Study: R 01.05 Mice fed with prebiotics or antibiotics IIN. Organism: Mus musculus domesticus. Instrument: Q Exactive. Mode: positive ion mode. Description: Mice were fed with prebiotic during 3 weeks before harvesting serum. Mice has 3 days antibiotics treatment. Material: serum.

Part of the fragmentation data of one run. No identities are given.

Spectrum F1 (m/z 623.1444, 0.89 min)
331.0537 | 999
287.0558 | 205
56.9657 | 199
225.0550 | 113
243.0659 | 98
305.0646 | 47
91.1287 | 36
241.0493 | 35
428.0536 | 34
77.0517 | 33
419.3266 | 32
80.0338 | 31

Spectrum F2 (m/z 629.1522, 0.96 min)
337.0619 | 999
629.1528 | 322
315.0802 | 145
204.0245 | 137
132.0034 | 124
279.0561 | 89
203.0771 | 64
146.0190 | 46
62.9825 | 42
138.0531 | 38
175.0460 | 34
247.0668 | 33
178.0091 | 31
164.0299 | 26
233.0521 | 24
217.0569 | 22
261.0458 | 22
160.0349 | 21
61.9748 | 19
235.0683 | 16
72.0817 | 16
221.0880 | 16

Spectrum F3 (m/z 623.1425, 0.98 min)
331.0519 | 999
623.1362 | 593
56.9657 | 570
287.0553 | 466
225.0546 | 266
243.0653 | 184
305.0664 | 152
269.0452 | 114
261.0752 | 94
199.0749 | 87
72.9607 | 56
69.0339 | 43
181.0650 | 41
201.2454 | 38
172.0281 | 35
124.9630 | 32

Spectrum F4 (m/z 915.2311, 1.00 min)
331.0524 | 999
623.1390 | 253
287.0552 | 140
56.9657 | 132
243.0661 | 85
305.0661 | 72
269.0445 | 46
225.0551 | 46
199.0750 | 23
821.3711 | 22
261.0749 | 21
471.7983 | 20
125.1082 | 18
120.9538 | 17

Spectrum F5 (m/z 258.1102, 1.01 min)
104.1075 | 999
258.1101 | 232
86.0972 | 146
125.0002 | 137
60.0817 | 118
184.0736 | 73
71.0739 | 18

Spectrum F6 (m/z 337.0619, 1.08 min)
337.0621 | 999
204.0246 | 151
132.0031 | 139
279.0569 | 100
146.0191 | 84
62.9825 | 68
203.0770 | 65
267.0453 | 45
116.9665 | 43
175.0459 | 43
138.0529 | 42
311.0358 | 40
293.0257 | 39
233.0516 | 37
221.0864 | 37
141.9979 | 35
178.0090 | 32
72.0815 | 30
261.0433 | 29
80.9460 | 29
215.0870 | 27
247.0698 | 26

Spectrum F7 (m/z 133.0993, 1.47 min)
87.1004 | 999
86.0971 | 216
70.0740 | 142
69.0707 | 50

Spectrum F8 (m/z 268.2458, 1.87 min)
136.0620 | 999
91.0581 | 117
93.0372 | 115
77.0424 | 73
245.2308 | 73
75.0268 | 47
73.0477 | 40
105.0733 | 38
61.0112 | 36
59.0321 | 32
79.0216 | 30
137.0653 | 21
69.0705 | 18
97.1018 | 14
147.1205 | 13
268.2446 | 13
71.0865 | 12
95.0162 | 12
119.0891 | 11

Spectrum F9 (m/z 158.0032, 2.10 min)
125.0028 | 999
97.0082 | 641
106.9925 | 497
78.9978 | 122
55.9353 | 109
53.0396 | 80
111.9687 | 69
95.0499 | 58
70.9425 | 45
141.0005 | 38
54.9476 | 37
128.9510 | 34
141.0182 | 31
129.9791 | 30
90.9481 | 26
158.0039 | 25
72.9378 | 20
95.0862 | 19
60.9873 | 19
88.9529 | 18
146.9611 | 17
135.9456 | 15

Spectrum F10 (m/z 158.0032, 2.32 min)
125.0029 | 999
97.0082 | 603
106.9925 | 426
55.9354 | 120
78.9978 | 103
53.0395 | 83
111.9690 | 74
70.9425 | 43
95.0496 | 43
141.0003 | 36
129.9791 | 33
54.9477 | 32
128.9510 | 30
72.9381 | 23
146.9618 | 22
88.9528 | 22
141.0183 | 21
55.0551 | 18
158.0035 | 16
112.0760 | 15
135.9456 | 14
95.0861 | 14

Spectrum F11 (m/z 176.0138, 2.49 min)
160.0759 | 999
125.0029 | 338
106.9925 | 142
97.0083 | 140
158.0031 | 73
132.0810 | 44
176.0135 | 42
55.9353 | 41
78.9977 | 37
102.0557 | 26
115.0546 | 26
130.0660 | 24
128.9510 | 20
146.9613 | 19
146.0600 | 18
135.9458 | 17
56.0503 | 15
117.0577 | 15
158.0604 | 13
147.0679 | 12
88.9692 | 11

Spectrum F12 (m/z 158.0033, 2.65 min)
125.0028 | 999
97.0082 | 669
106.9925 | 475
55.9353 | 137
78.9978 | 111
111.9688 | 83
53.0395 | 75
70.9427 | 52
95.0497 | 45
129.9794 | 33
146.9615 | 31
135.9454 | 25
95.0861 | 25
128.9509 | 24
72.9378 | 21
141.0006 | 19
60.9874 | 18
90.9486 | 18
153.9556 | 18
88.9529 | 16
158.0033 | 16
112.0761 | 15

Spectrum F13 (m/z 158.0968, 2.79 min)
125.0029 | 999
158.0967 | 616
97.0082 | 592
106.9925 | 412
55.9353 | 197
78.9978 | 127
53.0395 | 94
111.9689 | 71
95.0498 | 48
70.9426 | 48
128.9511 | 48
141.0181 | 45
129.9791 | 42
146.9618 | 41
135.9455 | 35
72.9379 | 30
95.0862 | 27
88.9531 | 25
141.0007 | 23
153.9568 | 23
57.0709 | 20
125.9614 | 17

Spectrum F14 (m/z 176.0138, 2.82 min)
125.0028 | 999
97.0082 | 474
106.9924 | 452
158.0031 | 280
55.9352 | 153
176.0135 | 126
78.9979 | 111
128.9514 | 105
146.9617 | 76
102.0555 | 47
135.9457 | 44
153.9566 | 28
90.9484 | 27
56.0503 | 26
72.9377 | 26
130.0656 | 25
88.9689 | 24
70.9585 | 24
68.9931 | 22
148.0177 | 22
107.9507 | 17
130.0495 | 16

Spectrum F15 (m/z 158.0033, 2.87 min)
125.0029 | 999
97.0082 | 636
106.9925 | 427
55.9353 | 127
78.9978 | 113
111.9688 | 100
53.0396 | 99
95.0498 | 62
70.9427 | 52
128.9512 | 41
95.0861 | 31
129.9794 | 30
72.9379 | 29
141.0007 | 27
88.9531 | 26
158.0033 | 26
146.9615 | 25
135.9459 | 19
113.0601 | 16
153.9568 | 15
125.9608 | 15
54.9479 | 14

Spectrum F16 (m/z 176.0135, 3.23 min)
125.0027 | 999
97.0081 | 446
106.9923 | 444
158.0028 | 260
55.9352 | 137
176.0134 | 137
78.9977 | 95
146.9611 | 80
128.9513 | 78
135.9454 | 37
102.0554 | 36
148.0187 | 36
88.9690 | 32
125.9611 | 25
130.0496 | 17
72.9375 | 17
107.9508 | 16
60.9873 | 16
153.9554 | 15
54.9477 | 13

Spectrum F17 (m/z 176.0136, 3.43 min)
125.0027 | 999
97.0081 | 480
106.9923 | 468
158.0028 | 236
176.0134 | 135
55.9353 | 125
128.9511 | 97
78.9978 | 76
146.9614 | 60
153.9560 | 45
102.0555 | 43
135.9455 | 36
88.9689 | 32
90.9482 | 22
125.9610 | 22
56.0503 | 21
148.0187 | 18
158.9618 | 18
130.0498 | 17
72.9379 | 16
51.9861 | 13

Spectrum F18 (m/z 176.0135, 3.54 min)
125.0027 | 999
106.9923 | 440
97.0081 | 402
158.0027 | 254
55.9352 | 154
176.0133 | 134
128.9508 | 103
78.9975 | 83
146.9611 | 73
135.9455 | 60
102.0553 | 32
107.9507 | 26
153.9569 | 24
120.0242 | 22
125.9610 | 21
166.9615 | 21
130.0651 | 20
88.9823 | 19
120.0806 | 17
166.9477 | 17
52.9394 | 17
130.0496 | 16

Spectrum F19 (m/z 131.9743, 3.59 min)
86.0970 | 999
104.0581 | 231
90.9041 | 108
69.0707 | 63

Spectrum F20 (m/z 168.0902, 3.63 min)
120.0810 | 999
122.0879 | 706
116.9665 | 237
121.0844 | 214
139.9820 | 112
168.0910 | 76
105.9634 | 75
105.0611 | 45
80.9459 | 39
103.0547 | 38
144.9608 | 38
154.9688 | 27
133.0552 | 27
151.0650 | 24
93.0704 | 21
98.9562 | 19
90.9040 | 19
140.9514 | 17
160.1543 | 17
66.9925 | 17
81.0701 | 15

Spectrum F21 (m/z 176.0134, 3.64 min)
125.0027 | 999
106.9923 | 499
97.0081 | 475
158.0027 | 300
55.9352 | 172
128.9508 | 127
176.0133 | 123
78.9976 | 92
146.9611 | 47
102.0553 | 45
72.9378 | 31
56.0504 | 29
88.9688 | 25
153.9564 | 24
107.9515 | 24
90.9482 | 21
135.9451 | 21
158.9607 | 20
71.8919 | 18
130.0073 | 17
125.9615 | 16

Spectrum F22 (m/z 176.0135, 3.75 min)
125.0027 | 999
106.9923 | 489
97.0081 | 458
158.0029 | 247
55.9352 | 153
176.0132 | 141
128.9509 | 108
78.9976 | 89
146.9615 | 79
135.9454 | 50
102.0551 | 28
125.9611 | 27
88.9692 | 27
90.9478 | 26
107.9511 | 26
158.9614 | 25
72.9379 | 24
148.0191 | 24
153.9556 | 23
130.0081 | 21
74.0607 | 20
130.0650 | 20

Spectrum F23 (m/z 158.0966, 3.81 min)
125.0027 | 999
158.0964 | 675
97.0081 | 654
106.9923 | 435
55.9352 | 202
78.9977 | 135
53.0394 | 100
111.9686 | 76
128.9509 | 65
70.9425 | 55
72.9378 | 53
146.9614 | 50
141.0182 | 49
95.0496 | 46
129.9789 | 41
88.9528 | 38
135.9455 | 33
88.9688 | 31
95.0860 | 28
141.0005 | 28
90.9481 | 25
153.9555 | 24

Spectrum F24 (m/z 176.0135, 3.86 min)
125.0027 | 999
97.0081 | 478
106.9923 | 423
158.0030 | 204
55.9352 | 166
176.0135 | 132
128.9508 | 104
146.9613 | 100
78.9976 | 90
135.9456 | 39
153.9559 | 36
102.0553 | 35
158.9618 | 31
88.9689 | 29
56.0504 | 22
130.0654 | 21
90.9483 | 17
72.9378 | 17
70.9584 | 16
126.1003 | 16
125.9613 | 15
118.0644 | 14

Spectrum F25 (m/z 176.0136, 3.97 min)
125.0027 | 999
97.0081 | 537
106.9923 | 526
158.0030 | 265
55.9352 | 159
176.0138 | 118
78.9977 | 94
128.9511 | 87
146.9615 | 74
135.9456 | 52
102.0557 | 43
153.9559 | 41
72.9378 | 40
125.9616 | 35
158.9626 | 22
148.0187 | 21
156.0378 | 19
76.9238 | 17

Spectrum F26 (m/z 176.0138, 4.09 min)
125.0029 | 999
97.0083 | 479
106.9925 | 429
158.0032 | 250
55.9353 | 175
146.9619 | 116
78.9979 | 114
128.9509 | 105
176.0135 | 103
135.9458 | 52
153.9561 | 48
88.9692 | 32
102.0556 | 31
148.0187 | 29
125.9613 | 25
90.9483 | 24
69.0238 | 22
60.9876 | 19
130.0084 | 18
158.9617 | 18
80.9868 | 16

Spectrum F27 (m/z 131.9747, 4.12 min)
86.0972 | 999
90.9039 | 134
69.0709 | 67
90.0558 | 61

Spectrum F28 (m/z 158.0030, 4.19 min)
125.0026 | 999
97.0080 | 616
106.9923 | 443
78.9976 | 130
55.9352 | 125
53.0394 | 54
95.0493 | 38
128.9507 | 36
111.9686 | 22
140.9999 | 22
158.0032 | 20
135.9455 | 19
70.9423 | 17
146.9612 | 17
141.0187 | 16
72.9379 | 15
153.9559 | 15
148.0183 | 13
99.0124 | 11
88.9687 | 11
89.9400 | 11

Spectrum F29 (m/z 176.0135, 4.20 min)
125.0026 | 999
106.9922 | 472
97.0080 | 427
158.0027 | 245
176.0137 | 130
78.9976 | 117
55.9352 | 107
128.9510 | 74
146.9612 | 45
102.0552 | 40
158.9610 | 24
135.9451 | 23
148.0181 | 23
88.9688 | 20
153.9566 | 19
72.9377 | 18
130.0506 | 17
130.0650 | 16
120.0811 | 15
107.9510 | 14

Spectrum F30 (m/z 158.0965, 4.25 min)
125.0026 | 999
97.0080 | 594
158.0963 | 541
106.9923 | 416
55.9352 | 162
78.9976 | 125
53.0394 | 62
95.0498 | 40
141.0180 | 37
128.9507 | 37
146.9612 | 27
153.9557 | 23
141.0007 | 21
95.0861 | 19
135.9454 | 18
85.0290 | 17
90.9481 | 16
130.0652 | 16
130.0081 | 15
148.0177 | 15
72.9376 | 15
120.0231 | 11

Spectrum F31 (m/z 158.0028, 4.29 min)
125.0026 | 999
97.0080 | 640
106.9923 | 461
78.9976 | 143
55.9352 | 87
53.0394 | 59
128.9509 | 35
148.0183 | 30
95.0495 | 23
146.9612 | 22
158.0027 | 22
130.0087 | 20
141.0006 | 18
135.9453 | 16
60.9874 | 14
120.0237 | 13
95.0860 | 13
72.9377 | 11

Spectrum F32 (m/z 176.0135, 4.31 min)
125.0026 | 999
97.0081 | 475
106.9923 | 454
158.0027 | 246
176.0135 | 111
78.9975 | 102
55.9352 | 73
102.0554 | 40
128.9509 | 34
146.9604 | 30
130.0081 | 27
135.9458 | 22
130.0499 | 21
148.0187 | 19
153.9559 | 18
52.0769 | 13
150.9222 | 13

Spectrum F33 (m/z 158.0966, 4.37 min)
125.0027 | 999
97.0081 | 653
158.0964 | 630
106.9923 | 452
55.9352 | 117
78.9976 | 114
53.0394 | 42
128.9507 | 42
135.9457 | 33
148.0187 | 28
95.0495 | 28
141.0182 | 28
130.0076 | 24
146.9615 | 22
72.9378 | 22
130.0652 | 19
68.8796 | 19
95.0862 | 19
125.9609 | 16
141.0007 | 15
90.9482 | 14
153.9563 | 13

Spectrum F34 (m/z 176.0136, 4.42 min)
125.0027 | 999
106.9923 | 480
97.0081 | 400
158.0029 | 274
176.0137 | 118
78.9976 | 95
148.0186 | 59
102.0556 | 47
55.9351 | 41
130.0076 | 23
135.9454 | 23
130.0658 | 19
56.0501 | 19
60.9872 | 16

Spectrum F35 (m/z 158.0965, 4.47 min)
125.0026 | 999
158.0963 | 692
97.0080 | 632
106.9922 | 426
78.9976 | 139
55.9352 | 116
70.0658 | 56
141.0182 | 56
148.0186 | 47
112.0759 | 44
128.9509 | 44
130.0078 | 33
53.0393 | 30
72.9377 | 25
95.0496 | 24
95.0860 | 23
146.9609 | 23
135.9455 | 20
140.0700 | 20
120.0234 | 19
98.0604 | 18
60.9872 | 17

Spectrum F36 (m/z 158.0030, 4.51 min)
125.0026 | 999
97.0080 | 633
106.9922 | 464
78.9976 | 134
55.9352 | 91
148.0186 | 32
158.0028 | 29
53.0394 | 26
95.0498 | 26
120.0237 | 23
141.0181 | 23
135.9448 | 20
130.0083 | 19
95.0858 | 18
146.9616 | 17
72.9378 | 16
112.0754 | 16
70.0658 | 14
57.0707 | 13
128.9505 | 13
65.0144 | 11
153.9568 | 11

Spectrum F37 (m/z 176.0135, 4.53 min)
125.0026 | 999
97.0080 | 488
106.9922 | 473
158.0028 | 283
176.0135 | 113
78.9977 | 111
130.0656 | 47
130.0080 | 46
148.0182 | 44
55.9352 | 40
102.0554 | 34
79.9210 | 21
67.8906 | 21

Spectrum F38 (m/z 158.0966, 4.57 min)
125.0026 | 999
158.0963 | 812
97.0080 | 678
106.9922 | 491
78.9976 | 135
55.9352 | 114
148.0185 | 42
53.0393 | 40
141.0181 | 38
130.0077 | 36
95.0860 | 27
95.0497 | 24
135.9456 | 21
146.9612 | 21
120.0235 | 21
112.0754 | 21
128.9505 | 19
141.0004 | 17
130.0650 | 16
60.9872 | 15
70.0658 | 15
88.9694 | 15

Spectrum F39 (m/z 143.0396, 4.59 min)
120.0239 | 999
68.9913 | 616
117.0701 | 586
97.0080 | 484
69.0342 | 383
125.0235 | 370

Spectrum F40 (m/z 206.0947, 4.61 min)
189.0739 | 999
147.0635 | 619
146.0600 | 167
145.0841 | 149
119.0686 | 146
118.0653 | 81
160.0955 | 60
133.0842 | 54
171.0632 | 50
188.0699 | 30
67.9919 | 23
143.0689 | 21
67.9955 | 19
144.0779 | 13
131.0686 | 13
74.0244 | 13
171.8639 | 12
130.0656 | 11

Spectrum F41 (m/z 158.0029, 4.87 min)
125.0026 | 999
97.0080 | 661
106.9923 | 449
95.0860 | 156
78.9976 | 116
148.0186 | 76
130.0081 | 46
120.0236 | 43
55.9352 | 42
130.0650 | 41
112.1124 | 38
141.0182 | 30
67.0550 | 19
69.0708 | 16
84.0811 | 14
70.0657 | 14
53.0395 | 14
90.9481 | 13
52.0352 | 11

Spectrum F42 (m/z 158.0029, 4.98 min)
125.0026 | 999
97.0080 | 766
106.9923 | 482
78.9976 | 150
148.0180 | 76
95.0859 | 68
130.0079 | 68
158.0033 | 48
55.9351 | 47
120.0238 | 33
112.1125 | 33
143.0724 | 33
95.0498 | 31
69.0812 | 22
141.0180 | 21
130.0654 | 19
60.9872 | 16
153.8644 | 15

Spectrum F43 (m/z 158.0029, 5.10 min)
125.0026 | 999
97.0080 | 656
106.9922 | 404
78.9976 | 143
148.0181 | 110
130.0081 | 65
55.9351 | 59
53.0393 | 42
141.0175 | 35
95.0857 | 33
158.0029 | 29
120.0234 | 28
112.1120 | 25
128.9509 | 20
95.0495 | 19
112.0759 | 16
121.8546 | 15

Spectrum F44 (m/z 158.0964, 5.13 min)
158.0964 | 999
125.0026 | 903
97.0081 | 586
106.9923 | 402
78.9976 | 117
148.0185 | 75
55.9351 | 55
141.0183 | 49
130.0081 | 45
95.0858 | 44
120.0238 | 25
117.9601 | 22
128.9505 | 20
53.0394 | 19
112.1129 | 18
56.0501 | 17
95.0495 | 15
69.0731 | 13
67.0552 | 13
80.0946 | 11

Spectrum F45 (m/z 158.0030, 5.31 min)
125.0026 | 999
97.0080 | 618
106.9922 | 387
78.9977 | 121
148.0182 | 89
130.0079 | 79
120.0238 | 63
55.9351 | 44
95.0859 | 34
158.0027 | 32
53.0394 | 27
141.0185 | 23
130.0655 | 20
56.0501 | 18
69.0705 | 16

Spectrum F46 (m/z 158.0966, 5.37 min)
158.0964 | 999
125.0026 | 819
97.0080 | 461
106.9923 | 368
78.9977 | 110
148.0182 | 80
130.0081 | 62
120.0236 | 44
55.9351 | 39
141.0181 | 36
95.0859 | 35
93.0371 | 26
112.1125 | 25
53.0393 | 19
119.8805 | 17
58.0658 | 15
130.0657 | 15
132.0809 | 13

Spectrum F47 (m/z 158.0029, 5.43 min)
125.0026 | 999
97.0080 | 685
106.9923 | 480
78.9975 | 145
148.0185 | 98
130.0078 | 84
130.0651 | 79
120.0238 | 75
95.0861 | 38
55.9351 | 34
158.0031 | 30
141.0180 | 30
112.1122 | 28
54.0839 | 16

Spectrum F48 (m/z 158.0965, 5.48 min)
158.0964 | 999
125.0026 | 739
97.0080 | 545
106.9922 | 343
78.9976 | 126
148.0184 | 91
141.0184 | 60
130.0080 | 59
120.0238 | 58
55.9352 | 36
93.0373 | 29
130.0652 | 28
53.0393 | 23
95.0493 | 18
95.0860 | 16
58.0659 | 16
72.0815 | 14
131.0277 | 14
146.0024 | 13
51.0066 | 12

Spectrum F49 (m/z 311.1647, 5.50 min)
311.1644 | 999
67.3702 | 223
67.3663 | 167
122.7059 | 60
78.4598 | 57
106.1050 | 56
155.2932 | 55
63.6610 | 54
100.1218 | 53

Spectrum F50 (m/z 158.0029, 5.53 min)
125.0026 | 999
97.0081 | 712
106.9922 | 420
78.9976 | 159
148.0187 | 115
130.0080 | 81
120.0238 | 74
69.0824 | 26
55.9351 | 26
95.0860 | 25
117.9599 | 25
141.0186 | 23
58.0660 | 20
127.0066 | 19
112.1124 | 19
143.0723 | 18
53.0394 | 18
107.1113 | 17

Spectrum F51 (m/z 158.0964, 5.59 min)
158.0963 | 999
125.0026 | 790
97.0081 | 525
106.9923 | 359
148.0184 | 113
78.9976 | 107
120.0237 | 60
130.0078 | 58
141.0181 | 50
55.9352 | 38
72.0450 | 22
95.0854 | 18
130.0642 | 14
112.0758 | 14
95.0495 | 14
67.0549 | 14

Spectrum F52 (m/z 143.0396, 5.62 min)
120.0237 | 999
97.0080 | 350
69.0341 | 310
102.0135 | 145
97.0647 | 120

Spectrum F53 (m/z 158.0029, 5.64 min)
125.0027 | 999
97.0080 | 657
106.9923 | 475
148.0184 | 144
78.9976 | 138
120.0238 | 82
130.0082 | 82
112.1126 | 44
55.9352 | 43
95.0862 | 40
158.0035 | 33
70.0656 | 21
141.0181 | 21
60.0451 | 20
85.0910 | 17

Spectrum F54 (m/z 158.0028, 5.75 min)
125.0026 | 999
97.0080 | 703
106.9922 | 455
148.0186 | 139
78.9976 | 134
130.0080 | 91
120.0237 | 68
141.0183 | 63
55.9351 | 42
112.1124 | 37
95.0859 | 37
158.0021 | 26
113.0238 | 21
60.9873 | 20
99.0116 | 20

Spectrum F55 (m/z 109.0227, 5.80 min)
67.0549 | 999
81.0706 | 259
72.9381 | 251
56.0074 | 243

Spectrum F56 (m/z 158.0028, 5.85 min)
125.0026 | 999
97.0080 | 600
106.9923 | 448
148.0184 | 138
78.9977 | 125
130.0079 | 94
120.0237 | 57
141.0176 | 38
53.0392 | 35
158.0022 | 32
95.0860 | 24
130.0652 | 23
60.9874 | 21
58.0658 | 20
55.9351 | 19
112.0757 | 18
99.0304 | 15

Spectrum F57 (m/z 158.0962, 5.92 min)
158.0964 | 999
125.0026 | 715
97.0080 | 475
106.9923 | 300
78.9978 | 126
148.0181 | 93
141.0182 | 76
130.0080 | 59
120.0239 | 58
55.9351 | 34
130.0646 | 18
68.8873 | 18
60.9874 | 15
68.8903 | 15
83.9416 | 14
56.9392 | 12

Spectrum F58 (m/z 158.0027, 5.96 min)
125.0026 | 999
97.0080 | 655
106.9923 | 430
148.0184 | 134
78.9977 | 133
130.0079 | 80
120.0239 | 61
141.0184 | 40
55.9352 | 36
130.0654 | 32
158.0033 | 24
95.0858 | 24
95.0493 | 21
58.0660 | 21
140.0266 | 20
69.0844 | 20
143.0135 | 17

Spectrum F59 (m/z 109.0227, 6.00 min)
67.0549 | 999
72.9377 | 881
81.0703 | 870
87.0050 | 608
68.0499 | 489

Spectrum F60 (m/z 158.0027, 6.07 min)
125.0026 | 999
97.0081 | 628
106.9923 | 409
148.0183 | 147
78.9976 | 135
130.0080 | 96
120.0237 | 59
141.0181 | 38
55.9351 | 31
158.0025 | 28
69.0835 | 27
95.0859 | 25
69.0802 | 18
115.9645 | 18
107.0318 | 16
112.1123 | 14
110.1128 | 14
